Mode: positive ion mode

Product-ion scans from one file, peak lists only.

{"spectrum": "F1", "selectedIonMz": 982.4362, "ions": [[622.1951,1.000]]}

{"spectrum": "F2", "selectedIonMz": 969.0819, "ions": [[293.1868,0.174],[638.1469,1.000],[651.0644,0.043],[664.0255,0.516],[707.0116,0.034]]}

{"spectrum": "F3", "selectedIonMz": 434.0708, "ions": [[268.0147,1.000],[275.0119,0.033],[303.0073,0.114]]}

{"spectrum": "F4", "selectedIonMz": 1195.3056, "ions": [[440.0976,0.129],[519.1991,0.030],[548.2085,1.000]]}

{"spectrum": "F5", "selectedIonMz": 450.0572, "ions": [[268.0147,0.968],[275.0119,0.032],[303.0073,0.111],[312.0048,1.000]]}

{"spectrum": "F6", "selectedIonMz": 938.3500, "ions": [[323.1958,1.000],[357.1803,0.404],[431.2647,0.230]]}

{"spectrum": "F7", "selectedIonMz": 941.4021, "ions": [[323.1958,0.865],[357.1803,0.350],[431.2647,0.199],[548.2085,1.000],[779.1455,0.041]]}

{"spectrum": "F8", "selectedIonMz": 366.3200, "ions": [[177.0552,1.000],[193.0822,0.253],[323.0909,0.800],[323.1313,0.268],[326.1686,0.030],[350.1746,0.063]]}

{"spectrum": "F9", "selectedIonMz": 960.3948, "ions": [[261.1591,1.000],[388.2406,0.239],[924.4893,0.077]]}

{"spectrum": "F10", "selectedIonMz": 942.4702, "ions": [[330.2374,0.174],[410.2055,1.000],[898.5623,0.228]]}

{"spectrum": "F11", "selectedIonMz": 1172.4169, "ions": [[607.2160,0.027],[620.1953,0.025],[622.1930,1.000]]}

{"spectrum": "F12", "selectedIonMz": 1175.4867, "ions": [[607.2160,0.027],[620.1953,0.025],[622.1930,1.000],[1173.4626,0.042]]}

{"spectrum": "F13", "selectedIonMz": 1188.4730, "ions": [[607.2160,0.027],[620.1953,0.025],[622.1930,1.000],[1173.4626,0.042],[1181.4731,0.070],[1188.4719,0.027]]}

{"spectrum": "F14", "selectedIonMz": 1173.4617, "ions": [[607.2160,0.027],[620.1953,0.025],[622.1930,1.000]]}

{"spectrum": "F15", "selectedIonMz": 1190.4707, "ions": [[607.2160,0.027],[620.1953,0.025],[622.1930,1.000],[1173.4626,0.042],[1181.4731,0.070],[1188.4719,0.027],[1190.4701,0.726]]}

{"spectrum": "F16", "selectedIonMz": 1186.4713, "ions": [[607.2160,0.027],[620.1953,0.025],[622.1930,1.000],[1173.4626,0.042],[1181.4731,0.070]]}

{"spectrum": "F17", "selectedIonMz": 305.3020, "ions": [[95.0849,0.045],[122.0605,0.122],[147.1176,0.046],[152.1439,0.020],[161.0911,0.254],[200.1649,0.029],[224.1650,0.146],[242.1760,0.163],[258.0524,0.041],[266.1759,0.053],[270.1704,0.078],[272.1173,0.495],[287.1435,1.000],[288.1818,0.152]]}

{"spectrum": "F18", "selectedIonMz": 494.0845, "ions": [[312.0048,1.000]]}

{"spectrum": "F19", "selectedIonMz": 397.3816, "ions": [[95.0849,0.233],[97.0733,0.052],[192.1384,0.040],[275.1068,1.000],[303.1147,0.271],[330.1268,0.761],[345.1162,0.324],[349.2356,0.052],[356.1710,0.176],[370.1269,0.841],[397.3811,0.034]]}

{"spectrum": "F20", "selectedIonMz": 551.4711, "ions": [[86.0607,0.027],[95.0495,0.069],[113.0621,1.000],[113.1521,0.027],[208.1091,0.051],[285.1450,0.190],[299.0917,0.024],[331.0833,0.101],[382.1968,0.029],[397.2101,0.881],[415.2194,0.279],[439.2066,0.036],[509.2601,0.091]]}

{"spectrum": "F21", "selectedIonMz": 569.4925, "ions": [[86.0607,0.027],[95.0495,0.069],[113.0621,1.000],[113.1521,0.027],[208.1091,0.051],[243.1453,0.048],[285.1450,0.190],[299.0917,0.024],[331.0833,0.101],[382.1968,0.029],[397.2101,0.881],[415.2194,0.279],[439.2066,0.036],[472.1930,0.157],[509.2601,0.091],[510.2068,0.025],[551.2713,0.151],[569.4919,0.030]]}

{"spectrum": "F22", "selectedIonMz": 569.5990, "ions": [[86.0607,0.027],[95.0495,0.069],[113.0621,1.000],[113.1521,0.027],[208.1091,0.051],[243.1453,0.048],[285.1450,0.190],[299.0917,0.024],[331.0833,0.101],[382.1968,0.029],[397.2101,0.881],[415.2194,0.279],[439.2066,0.036],[472.1930,0.157],[509.2601,0.091],[510.2068,0.025],[551.2713,0.151]]}

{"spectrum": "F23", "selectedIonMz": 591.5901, "ions": [[86.0607,0.142],[113.1161,0.034],[113.1521,0.140],[180.0923,0.050],[285.1450,1.000],[299.0917,0.127],[397.3802,0.083],[439.2066,0.192],[564.2041,0.036],[569.5999,0.081]]}

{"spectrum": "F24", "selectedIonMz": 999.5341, "ions": [[261.1598,1.000],[417.2475,0.809],[422.2627,0.215],[476.2012,0.171],[987.6270,0.142]]}

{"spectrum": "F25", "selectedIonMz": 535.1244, "ions": [[312.0048,1.000]]}

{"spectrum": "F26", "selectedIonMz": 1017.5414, "ions": [[261.1598,1.000],[422.2627,0.215],[476.2012,0.171],[987.6270,0.142]]}

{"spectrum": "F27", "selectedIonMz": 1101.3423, "ions": [[622.1930,1.000]]}

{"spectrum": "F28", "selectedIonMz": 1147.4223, "ions": [[607.2160,0.027],[620.1953,0.025],[622.1930,1.000]]}

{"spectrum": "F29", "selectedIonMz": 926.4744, "ions": [[261.1598,1.000],[417.2475,0.809]]}

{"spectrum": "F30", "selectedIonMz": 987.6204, "ions": [[261.1598,1.000],[417.2475,0.809],[422.2627,0.215]]}

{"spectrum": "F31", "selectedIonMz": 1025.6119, "ions": [[417.2475,1.000],[422.2627,0.266],[987.6270,0.176]]}

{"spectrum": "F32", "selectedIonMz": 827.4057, "ions": [[273.2182,1.000],[293.1859,0.861]]}

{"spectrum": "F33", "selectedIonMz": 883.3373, "ions": [[273.2182,1.000],[293.1859,0.861],[864.5207,0.115]]}

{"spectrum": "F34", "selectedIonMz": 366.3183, "ions": [[147.0702,0.682],[178.1208,0.049],[276.2302,0.040],[294.2430,0.257],[311.2008,0.074],[312.2531,0.264],[320.1246,0.940],[324.1604,0.123],[328.1164,0.914],[329.2123,0.059],[330.2635,0.061],[347.2260,0.557],[358.2588,0.231],[362.1386,1.000]]}

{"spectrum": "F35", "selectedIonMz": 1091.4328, "ions": [[348.2008,1.000],[517.2165,0.211],[557.2093,0.558]]}
